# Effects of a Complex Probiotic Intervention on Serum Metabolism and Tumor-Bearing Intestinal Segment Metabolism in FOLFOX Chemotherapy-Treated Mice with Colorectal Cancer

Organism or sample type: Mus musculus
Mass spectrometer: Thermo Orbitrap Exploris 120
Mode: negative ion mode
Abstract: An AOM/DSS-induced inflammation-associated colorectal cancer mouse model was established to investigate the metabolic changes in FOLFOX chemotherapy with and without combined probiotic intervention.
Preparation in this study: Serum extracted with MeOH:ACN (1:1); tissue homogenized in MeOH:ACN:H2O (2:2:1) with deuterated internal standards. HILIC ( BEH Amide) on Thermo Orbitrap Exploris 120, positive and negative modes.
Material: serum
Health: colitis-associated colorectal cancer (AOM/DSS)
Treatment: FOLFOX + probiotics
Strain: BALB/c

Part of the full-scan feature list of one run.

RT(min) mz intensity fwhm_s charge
2.08 307.033 2.4e6 5 1
2.08 199.804 2.3e6 3 -
2.08 92.034 2.2e6 5 -
2.08 89.003 2.1e6 3 -
2.09 221.011 5.6e6 5 1
2.09 89.027 4.9e6 5 -
2.09 89.018 2.0e6 4 -
2.14 283.081 1.3e7 3 1
2.18 89.024 9.9e7 5 -
2.18 103.040 4.5e7 3 1
2.18 201.057 1.5e7 3 1
2.18 200.060 3.8e6 3 -
2.20 189.040 2.3e6 3 1
2.26 201.057 1.2e7 3 1
2.26 200.060 2.8e6 3 -
2.27 243.061 9.1e6 4 1
2.31 146.965 2.4e6 15 -
2.37 146.965 2.2e6 7 -
2.46 619.287 6.8e6 3 1
2.53 619.287 3.7e7 3 1
2.53 183.015 7.9e6 4 1
2.53 98.024 3.3e6 11 -
2.53 141.016 2.4e6 16 1
2.55 599.318 5.2e6 3 1
2.57 595.287 4.1e6 3 1
2.58 146.965 3.8e6 9 -
2.59 343.071 2.2e6 3 1
2.60 164.071 1.1e7 6 1
2.60 160.061 2.7e6 3 1
2.63 130.087 2.2e7 3 1
2.63 133.106 7.7e6 3 1
2.63 203.082 7.6e6 3 1
2.63 367.104 6.6e6 5 1
2.63 222.134 5.4e6 4 1
2.63 344.134 4.8e6 5 1
2.63 152.995 3.9e6 3 1
2.63 119.034 3.0e6 5 1
2.64 179.055 2.0e6 5 1
2.65 218.102 1.6e7 3 1
2.73 130.087 9.4e6 4 -
